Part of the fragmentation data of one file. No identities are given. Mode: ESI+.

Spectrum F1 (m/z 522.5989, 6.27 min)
mz 522.6012 abund 100 | mz 381.1465 abund 15 | mz 104.0047 abund 15 | mz 296.3311 abund 15 | mz 175.0337 abund 14 | mz 101.0560 abund 13 | mz 273.9912 abund 13 | mz 133.0844 abund 13 | mz 350.9388 abund 13 | mz 181.0842 abund 12 | mz 233.0198 abund 12 | mz 285.2162 abund 11 | mz 171.9962 abund 11 | mz 180.8890 abund 11 | mz 279.1187 abund 11 | mz 419.3844 abund 11 | mz 302.0079 abund 10 | mz 322.0137 abund 9 | mz 177.1123 abund 9 | mz 259.0156 abund 9 | mz 134.9970 abund 8 | mz 382.3428 abund 8 | mz 238.9195 abund 8 | mz 290.0712 abund 8 | mz 337.0978 abund 8 | mz 270.3083 abund 7 | mz 367.1694 abund 7 | mz 374.2310 abund 7 | mz 487.3449 abund 7 | mz 254.8286 abund 6 | mz 462.2493 abund 6 | mz 240.2611 abund 6 | mz 453.0295 abund 6 | mz 137.0372 abund 6 | mz 464.2046 abund 5

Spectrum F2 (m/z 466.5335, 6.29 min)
mz 466.5343 abund 100 | mz 135.0062 abund 22 | mz 102.0616 abund 17 | mz 105.0025 abund 16 | mz 385.1934 abund 16 | mz 338.1168 abund 15 | mz 232.8377 abund 14 | mz 411.1083 abund 13 | mz 236.9600 abund 12 | mz 337.1013 abund 12 | mz 283.0146 abund 11 | mz 361.2320 abund 11 | mz 384.8774 abund 11 | mz 403.3259 abund 11 | mz 242.2774 abund 10 | mz 226.0386 abund 10 | mz 226.9871 abund 10 | mz 218.9283 abund 10 | mz 452.9744 abund 9 | mz 223.0627 abund 8 | mz 196.1018 abund 7 | mz 446.2973 abund 7 | mz 214.2532 abund 7 | mz 95.0936 abund 7 | mz 248.0858 abund 7

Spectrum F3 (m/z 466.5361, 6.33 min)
mz 466.5372 abund 100 | mz 82.9472 abund 13 | mz 214.2474 abund 12 | mz 275.1672 abund 12 | mz 226.0427 abund 12 | mz 269.1297 abund 12 | mz 450.1907 abund 11 | mz 464.3589 abund 11 | mz 265.9497 abund 10 | mz 175.1074 abund 10 | mz 89.0592 abund 10 | mz 240.1040 abund 10 | mz 242.2744 abund 9 | mz 176.0662 abund 9 | mz 341.1908 abund 9 | mz 135.0005 abund 8 | mz 299.0717 abund 8 | mz 181.1592 abund 7 | mz 238.1182 abund 7 | mz 300.0833 abund 7 | mz 339.1741 abund 7 | mz 295.0014 abund 7 | mz 270.3083 abund 6 | mz 216.9884 abund 6 | mz 386.0250 abund 5 | mz 275.2596 abund 4 | mz 352.7070 abund 4

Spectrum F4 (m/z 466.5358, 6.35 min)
mz 466.5345 abund 100 | mz 200.0635 abund 12 | mz 185.1055 abund 11 | mz 270.3165 abund 11 | mz 280.9716 abund 11 | mz 451.2540 abund 10 | mz 218.0849 abund 9 | mz 166.0187 abund 9 | mz 135.0027 abund 9 | mz 153.0944 abund 9 | mz 177.0699 abund 8 | mz 176.0688 abund 8 | mz 287.9082 abund 8 | mz 196.0127 abund 8 | mz 301.0512 abund 8 | mz 283.1651 abund 7 | mz 242.2788 abund 7 | mz 463.9261 abund 4

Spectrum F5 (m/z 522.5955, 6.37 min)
mz 522.5962 abund 100 | mz 176.0597 abund 13 | mz 140.9038 abund 10 | mz 134.9993 abund 10 | mz 104.0088 abund 9 | mz 363.9841 abund 9 | mz 151.0108 abund 8 | mz 249.0762 abund 8 | mz 520.3430 abund 8 | mz 273.0443 abund 8 | mz 395.2107 abund 8 | mz 351.0058 abund 8 | mz 208.1488 abund 7 | mz 181.0655 abund 7 | mz 299.1816 abund 7 | mz 48.0475 abund 6 | mz 499.2926 abund 6 | mz 271.3192 abund 6 | mz 347.1986 abund 6 | mz 147.0094 abund 6 | mz 290.1321 abund 6 | mz 336.9882 abund 6 | mz 503.0754 abund 6 | mz 270.3183 abund 5 | mz 330.0035 abund 5 | mz 182.8864 abund 5 | mz 281.1216 abund 5 | mz 287.2711 abund 5 | mz 520.2704 abund 5 | mz 520.6514 abund 5 | mz 291.1183 abund 5 | mz 238.0323 abund 5 | mz 227.2088 abund 5 | mz 477.2687 abund 5 | mz 188.1363 abund 5 | mz 244.8681 abund 4

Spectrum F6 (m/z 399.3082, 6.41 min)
mz 399.3087 abund 100 | mz 148.0356 abund 11 | mz 310.3492 abund 11 | mz 276.1409 abund 9 | mz 107.0946 abund 9 | mz 397.2470 abund 9 | mz 135.0042 abund 8 | mz 137.1000 abund 8 | mz 196.8665 abund 8 | mz 66.8884 abund 8 | mz 98.1004 abund 8 | mz 109.1013 abund 8 | mz 123.9542 abund 8 | mz 343.2244 abund 7 | mz 343.2760 abund 7 | mz 343.8471 abund 7 | mz 152.0119 abund 7 | mz 259.1276 abund 7 | mz 140.0791 abund 7 | mz 176.0634 abund 7 | mz 365.0469 abund 7 | mz 353.8871 abund 7 | mz 92.0746 abund 7 | mz 115.0760 abund 6 | mz 162.0495 abund 6 | mz 213.1083 abund 6 | mz 213.9711 abund 6 | mz 283.2622 abund 6 | mz 311.3006 abund 6 | mz 381.1970 abund 6 | mz 109.0787 abund 6 | mz 150.0110 abund 6 | mz 231.8227 abund 6 | mz 298.1373 abund 6 | mz 184.8832 abund 6 | mz 255.1366 abund 6

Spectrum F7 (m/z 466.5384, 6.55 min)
mz 466.5349 abund 100 | mz 93.0731 abund 17 | mz 214.2506 abund 17 | mz 135.0048 abund 16 | mz 242.2871 abund 16 | mz 297.0471 abund 14 | mz 411.8147 abund 13 | mz 464.5266 abund 13 | mz 267.0924 abund 13 | mz 435.8192 abund 13 | mz 245.8462 abund 13 | mz 152.0021 abund 12 | mz 291.9300 abund 12 | mz 233.0201 abund 11 | mz 155.0267 abund 10 | mz 204.0709 abund 10 | mz 256.0395 abund 9 | mz 243.2876 abund 9 | mz 175.0392 abund 8 | mz 381.2169 abund 8 | mz 134.0150 abund 8 | mz 176.0585 abund 8 | mz 408.1076 abund 8 | mz 450.5203 abund 7 | mz 444.0080 abund 7 | mz 147.0578 abund 7 | mz 424.1167 abund 6 | mz 233.1203 abund 5

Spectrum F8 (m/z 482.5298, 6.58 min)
mz 482.5321 abund 100 | mz 254.2846 abund 30 | mz 480.5586 abund 23 | mz 226.2522 abund 23 | mz 464.5111 abund 20 | mz 297.1398 abund 14 | mz 150.9330 abund 14 | mz 280.0067 abund 14 | mz 286.3022 abund 14 | mz 180.9990 abund 14 | mz 133.0847 abund 13 | mz 90.9756 abund 13 | mz 107.9668 abund 12 | mz 464.5576 abund 12 | mz 296.3180 abund 12 | mz 324.3695 abund 11 | mz 466.5084 abund 11 | mz 231.0671 abund 11 | mz 258.2807 abund 11 | mz 230.2398 abund 10 | mz 164.9501 abund 10 | mz 162.0473 abund 10 | mz 222.9652 abund 10 | mz 82.9419 abund 9 | mz 138.9078 abund 9 | mz 282.3167 abund 9 | mz 425.2927 abund 9 | mz 206.9007 abund 8 | mz 421.2845 abund 8 | mz 465.5366 abund 8 | mz 255.2799 abund 8 | mz 353.8727 abund 8 | mz 309.1252 abund 7 | mz 480.1665 abund 6 | mz 268.2993 abund 5 | mz 312.2017 abund 5

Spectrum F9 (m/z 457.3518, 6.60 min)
mz 457.3481 abund 100 | mz 135.0018 abund 18 | mz 254.0394 abund 11 | mz 168.8614 abund 11 | mz 158.0161 abund 10 | mz 215.0778 abund 10 | mz 234.1230 abund 10 | mz 254.1313 abund 10 | mz 455.3476 abund 9 | mz 196.8628 abund 9 | mz 454.4911 abund 9 | mz 455.4873 abund 8 | mz 229.1881 abund 7 | mz 106.0646 abund 7 | mz 217.0502 abund 7 | mz 138.9100 abund 7 | mz 230.1492 abund 7 | mz 255.0765 abund 6 | mz 266.8488 abund 6

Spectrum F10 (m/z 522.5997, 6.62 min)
mz 522.5982 abund 100 | mz 270.3177 abund 5 | mz 271.3161 abund 5 | mz 134.0218 abund 4 | mz 206.1890 abund 4 | mz 233.0716 abund 4 | mz 284.2894 abund 3 | mz 85.0973 abund 3 | mz 135.0018 abund 3 | mz 206.8547 abund 3 | mz 176.0604 abund 3 | mz 312.0994 abund 3 | mz 388.4742 abund 3 | mz 396.3343 abund 3 | mz 326.9413 abund 3 | mz 432.4431 abund 3 | mz 441.7319 abund 3 | mz 236.1469 abund 3 | mz 276.1245 abund 3 | mz 514.3704 abund 3 | mz 151.0183 abund 3 | mz 235.9637 abund 3 | mz 290.1425 abund 3 | mz 270.2758 abund 2 | mz 518.7439 abund 2 | mz 226.2481 abund 2 | mz 338.1537 abund 2 | mz 378.1758 abund 2 | mz 247.2382 abund 2 | mz 352.1504 abund 2 | mz 114.8820 abund 2 | mz 328.9033 abund 2 | mz 465.5402 abund 2 | mz 307.0557 abund 2 | mz 511.4439 abund 2 | mz 520.5847 abund 2

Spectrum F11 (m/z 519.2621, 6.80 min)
mz 519.2684 abund 100 | mz 227.0836 abund 56 | mz 123.1172 abund 51 | mz 517.3062 abund 45 | mz 162.0500 abund 43 | mz 134.9881 abund 42 | mz 151.9067 abund 42 | mz 491.5860 abund 42 | mz 344.2241 abund 40 | mz 223.0963 abund 40 | mz 476.2761 abund 40 | mz 184.8844 abund 38 | mz 441.3067 abund 36 | mz 457.4080 abund 36 | mz 200.8635 abund 35 | mz 257.8913 abund 35 | mz 316.9335 abund 35 | mz 285.9325 abund 35 | mz 304.8135 abund 35 | mz 460.1416 abund 35 | mz 431.1510 abund 34 | mz 482.0680 abund 34 | mz 213.0538 abund 33 | mz 446.1223 abund 33 | mz 374.9862 abund 32 | mz 268.0325 abund 31 | mz 394.2403 abund 31 | mz 300.8008 abund 31 | mz 375.2519 abund 31 | mz 516.3978 abund 31 | mz 136.0828 abund 30 | mz 252.8403 abund 30 | mz 384.8903 abund 30 | mz 397.0240 abund 30 | mz 307.8789 abund 29 | mz 517.4034 abund 29

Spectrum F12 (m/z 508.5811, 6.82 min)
mz 508.5819 abund 100 | mz 427.3314 abund 14 | mz 133.0945 abund 11 | mz 506.4483 abund 11 | mz 194.0004 abund 10 | mz 254.2391 abund 10 | mz 196.1216 abund 9 | mz 382.3978 abund 9 | mz 209.1945 abund 9 | mz 268.2926 abund 9 | mz 413.2158 abund 8 | mz 270.3120 abund 8 | mz 466.4824 abund 8 | mz 505.3238 abund 8 | mz 211.2496 abund 8 | mz 283.1693 abund 8 | mz 293.9715 abund 7 | mz 473.1440 abund 7 | mz 73.9438 abund 7 | mz 423.4537 abund 7 | mz 284.3008 abund 7 | mz 375.0204 abund 7 | mz 471.1914 abund 7 | mz 200.8548 abund 6 | mz 217.0854 abund 6 | mz 244.2125 abund 6 | mz 245.0801 abund 6 | mz 253.9602 abund 6 | mz 436.4793 abund 6 | mz 256.3004 abund 6 | mz 271.3229 abund 6 | mz 280.1130 abund 6 | mz 341.0297 abund 6 | mz 213.1086 abund 6 | mz 230.0316 abund 6 | mz 302.0118 abund 6

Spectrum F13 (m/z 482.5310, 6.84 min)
mz 482.5310 abund 100 | mz 254.2833 abund 37 | mz 258.2805 abund 36 | mz 480.5487 abund 34 | mz 282.3157 abund 26 | mz 230.2445 abund 19 | mz 465.5266 abund 13 | mz 226.2544 abund 13 | mz 464.5216 abund 12 | mz 255.2820 abund 10 | mz 184.8880 abund 8 | mz 252.8709 abund 8 | mz 284.3240 abund 7 | mz 265.1173 abund 7 | mz 287.2983 abund 7 | mz 383.3194 abund 7 | mz 422.4763 abund 7 | mz 466.5317 abund 7 | mz 394.4426 abund 7 | mz 166.0906 abund 7 | mz 178.1033 abund 6 | mz 181.0924 abund 6 | mz 242.2838 abund 6 | mz 85.0991 abund 6 | mz 142.1550 abund 6 | mz 310.3354 abund 6 | mz 340.2919 abund 6 | mz 113.1310 abund 6 | mz 259.2878 abund 6 | mz 228.2560 abund 6 | mz 319.3369 abund 6 | mz 151.0110 abund 6 | mz 152.0020 abund 6 | mz 172.0823 abund 6 | mz 216.2659 abund 6 | mz 400.2182 abund 6

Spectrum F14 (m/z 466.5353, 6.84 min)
mz 466.5351 abund 100 | mz 133.0822 abund 25 | mz 135.0040 abund 16 | mz 278.3223 abund 14 | mz 206.8947 abund 14 | mz 268.3055 abund 13 | mz 104.0109 abund 12 | mz 184.8873 abund 12 | mz 138.9123 abund 10 | mz 176.0373 abund 10 | mz 264.9587 abund 10 | mz 226.9004 abund 10 | mz 426.8227 abund 10 | mz 214.2545 abund 9 | mz 344.1534 abund 9 | mz 226.0329 abund 9 | mz 295.9447 abund 9 | mz 399.0141 abund 9 | mz 89.0630 abund 8 | mz 253.2604 abund 8 | mz 342.0508 abund 8 | mz 158.9595 abund 8 | mz 147.0192 abund 8 | mz 446.8187 abund 8 | mz 287.1468 abund 7 | mz 226.2515 abund 7 | mz 150.9719 abund 7 | mz 105.0026 abund 7 | mz 383.7827 abund 7 | mz 387.0923 abund 6 | mz 464.3077 abund 6 | mz 464.3806 abund 6 | mz 449.3857 abund 5

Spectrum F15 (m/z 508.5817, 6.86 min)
mz 508.5826 abund 100 | mz 89.0593 abund 11 | mz 206.8918 abund 11 | mz 257.2591 abund 10 | mz 133.0822 abund 10 | mz 147.0216 abund 10 | mz 134.0149 abund 10 | mz 165.9267 abund 10 | mz 195.1275 abund 10 | mz 284.8103 abund 10 | mz 302.9970 abund 10 | mz 494.4099 abund 10 | mz 229.9500 abund 10 | mz 135.0029 abund 9 | mz 245.8429 abund 9 | mz 156.9981 abund 9 | mz 151.0085 abund 9 | mz 284.2971 abund 9 | mz 165.1670 abund 8 | mz 184.8864 abund 8 | mz 371.1802 abund 8 | mz 386.1893 abund 8 | mz 506.5374 abund 8 | mz 255.2304 abund 8 | mz 257.3005 abund 7 | mz 492.5463 abund 7 | mz 214.9669 abund 7 | mz 487.9467 abund 7 | mz 419.4458 abund 6 | mz 282.9748 abund 6 | mz 302.9624 abund 6 | mz 504.8253 abund 6 | mz 320.1367 abund 6 | mz 505.0888 abund 6 | mz 506.4927 abund 6 | mz 445.3240 abund 5

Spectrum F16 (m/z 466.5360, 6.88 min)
mz 466.5349 abund 100 | mz 211.0416 abund 13 | mz 203.0640 abund 12 | mz 245.8556 abund 12 | mz 296.3315 abund 11 | mz 138.9007 abund 11 | mz 213.0071 abund 10 | mz 104.0171 abund 10 | mz 215.2528 abund 10 | mz 133.0709 abund 8 | mz 134.0196 abund 8 | mz 242.1232 abund 8 | mz 386.1584 abund 8 | mz 412.8077 abund 8 | mz 198.0053 abund 8 | mz 109.1016 abund 8 | mz 428.2330 abund 8 | mz 246.8478 abund 8 | mz 422.4644 abund 8 | mz 206.8978 abund 7 | mz 432.4765 abund 7 | mz 239.1504 abund 7 | mz 464.5406 abund 7 | mz 400.2106 abund 7 | mz 450.5078 abund 7 | mz 457.3819 abund 7 | mz 196.8629 abund 6 | mz 200.8604 abund 6 | mz 242.2810 abund 6 | mz 382.3395 abund 6 | mz 162.9951 abund 5 | mz 385.6937 abund 5 | mz 464.3467 abund 4 | mz 461.2248 abund 4 | mz 135.0042 abund 4 | mz 279.1001 abund 3

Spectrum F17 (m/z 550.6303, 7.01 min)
mz 550.6317 abund 100 | mz 242.8476 abund 11 | mz 548.6109 abund 8 | mz 168.0384 abund 8 | mz 463.2850 abund 7 | mz 298.3513 abund 6 | mz 132.9792 abund 6 | mz 542.6668 abund 6 | mz 244.8561 abund 6 | mz 184.9815 abund 6 | mz 264.0699 abund 6 | mz 279.1158 abund 6 | mz 494.7287 abund 6 | mz 253.8779 abund 6 | mz 90.9793 abund 6 | mz 401.2453 abund 6 | mz 176.0691 abund 6 | mz 478.7952 abund 5 | mz 547.4379 abund 5 | mz 205.0405 abund 5 | mz 257.0170 abund 5 | mz 353.3530 abund 5 | mz 507.5406 abund 5 | mz 548.3685 abund 5 | mz 184.8910 abund 5 | mz 257.0903 abund 5 | mz 389.0193 abund 5 | mz 226.9526 abund 5 | mz 162.0574 abund 5 | mz 299.3575 abund 5 | mz 413.0057 abund 5 | mz 194.1112 abund 5 | mz 195.1235 abund 5 | mz 303.1046 abund 5 | mz 218.9199 abund 5 | mz 233.1719 abund 5

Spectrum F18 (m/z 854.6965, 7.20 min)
mz 184.0707 abund 100 | mz 854.6998 abund 18 | mz 432.1169 abund 15 | mz 176.9724 abund 13 | mz 132.9860 abund 12 | mz 551.8654 abund 12 | mz 416.2116 abund 12 | mz 284.9078 abund 11 | mz 579.0685 abund 11 | mz 137.0211 abund 11 | mz 185.0766 abund 11 | mz 499.9733 abund 11 | mz 690.0681 abund 11 | mz 317.8115 abund 10 | mz 471.0836 abund 10 | mz 492.8468 abund 10 | mz 693.7598 abund 10 | mz 258.8080 abund 10 | mz 184.8842 abund 10 | mz 450.9213 abund 10 | mz 514.0552 abund 10 | mz 651.7271 abund 10 | mz 401.2294 abund 10 | mz 797.7875 abund 10 | mz 226.9456 abund 9 | mz 200.9534 abund 9 | mz 485.2590 abund 9 | mz 229.1009 abund 9 | mz 458.6923 abund 9 | mz 521.4146 abund 9 | mz 592.9131 abund 9 | mz 233.0323 abund 9 | mz 379.2013 abund 9 | mz 487.8549 abund 9 | mz 689.0345 abund 9 | mz 808.4010 abund 9

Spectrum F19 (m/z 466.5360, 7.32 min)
mz 466.5380 abund 100 | mz 250.8745 abund 18 | mz 112.1163 abund 18 | mz 147.1133 abund 18 | mz 193.9201 abund 17 | mz 104.0089 abund 17 | mz 268.3089 abund 16 | mz 135.0013 abund 16 | mz 106.9632 abund 15 | mz 329.2425 abund 15 | mz 240.2707 abund 14 | mz 158.9621 abund 12 | mz 205.8126 abund 12 | mz 176.0691 abund 12 | mz 283.0486 abund 12 | mz 200.9844 abund 11 | mz 226.0091 abund 11 | mz 334.1483 abund 11 | mz 219.0699 abund 11 | mz 216.9243 abund 10 | mz 184.8923 abund 10 | mz 353.8913 abund 10 | mz 322.1355 abund 9 | mz 158.0261 abund 8

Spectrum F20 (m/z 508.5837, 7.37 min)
mz 508.5807 abund 100 | mz 160.9001 abund 11 | mz 286.8401 abund 11 | mz 323.9501 abund 11 | mz 269.8640 abund 11 | mz 348.8007 abund 11 | mz 135.0108 abund 10 | mz 483.5037 abund 10 | mz 184.8837 abund 10 | mz 344.7766 abund 10 | mz 337.9706 abund 9 | mz 365.1266 abund 9 | mz 506.5676 abund 9 | mz 185.8881 abund 8 | mz 372.1764 abund 8 | mz 242.7728 abund 8 | mz 256.2968 abund 8 | mz 233.0774 abund 7 | mz 418.8350 abund 7 | mz 202.8994 abund 7 | mz 226.9422 abund 7 | mz 265.9107 abund 7 | mz 506.4251 abund 7 | mz 233.2140 abund 7 | mz 244.0475 abund 7 | mz 339.1997 abund 7 | mz 254.2450 abund 7 | mz 257.2652 abund 7 | mz 258.8140 abund 7 | mz 505.5040 abund 7 | mz 243.8500 abund 7 | mz 343.0549 abund 7 | mz 448.2398 abund 7 | mz 210.0518 abund 6 | mz 371.8236 abund 6 | mz 506.3446 abund 6

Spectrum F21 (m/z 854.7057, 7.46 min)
mz 184.0717 abund 100 | mz 216.9240 abund 27 | mz 582.7905 abund 18 | mz 87.1152 abund 17 | mz 226.9537 abund 17 | mz 114.9779 abund 16 | mz 362.9230 abund 15 | mz 474.9395 abund 15 | mz 854.6937 abund 14 | mz 142.0553 abund 14 | mz 266.8480 abund 14 | mz 534.8356 abund 14 | mz 362.9495 abund 13 | mz 313.1325 abund 13 | mz 350.8978 abund 13 | mz 488.8601 abund 13 | mz 562.8229 abund 13 | mz 158.9619 abund 13 | mz 400.9023 abund 13 | mz 438.7992 abund 13 | mz 627.4246 abund 13 | mz 239.9346 abund 13 | mz 428.7466 abund 13 | mz 200.9474 abund 12 | mz 338.6654 abund 12 | mz 524.7828 abund 12 | mz 762.6675 abund 12 | mz 90.9716 abund 12 | mz 274.9364 abund 12 | mz 334.8571 abund 12 | mz 796.5122 abund 11 | mz 842.6506 abund 11 | mz 183.2038 abund 11 | mz 714.2817 abund 11 | mz 146.9757 abund 11 | mz 257.9959 abund 11

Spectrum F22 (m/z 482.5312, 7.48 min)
mz 482.5316 abund 100 | mz 480.5213 abund 30 | mz 254.2816 abund 28 | mz 258.2798 abund 19 | mz 184.8877 abund 15 | mz 465.5237 abund 12 | mz 185.8910 abund 8 | mz 257.2783 abund 8 | mz 464.5216 abund 8 | mz 324.3729 abund 7 | mz 240.2742 abund 7 | mz 401.2133 abund 7 | mz 472.7936 abund 7 | mz 119.9982 abund 6 | mz 228.1780 abund 6 | mz 367.1812 abund 6 | mz 102.0898 abund 6 | mz 242.2791 abund 6 | mz 255.2951 abund 6 | mz 219.9417 abund 6 | mz 260.2876 abund 6 | mz 380.4254 abund 5 | mz 97.1107 abund 5 | mz 268.3056 abund 5 | mz 241.2701 abund 5 | mz 147.0530 abund 5 | mz 303.1182 abund 5 | mz 478.7471 abund 5 | mz 240.8472 abund 5 | mz 246.2297 abund 5 | mz 382.4249 abund 5 | mz 405.2371 abund 5 | mz 132.9906 abund 5 | mz 256.2639 abund 5 | mz 282.3134 abund 5 | mz 242.8427 abund 5

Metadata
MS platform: maXis
Study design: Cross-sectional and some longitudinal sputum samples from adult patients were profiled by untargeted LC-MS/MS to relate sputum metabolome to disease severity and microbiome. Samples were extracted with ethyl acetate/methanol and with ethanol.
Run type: blank
Method: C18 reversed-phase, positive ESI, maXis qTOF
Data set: Cross Sectional CF Sputum Samples
Keywords: cystic fibrosis, sputum
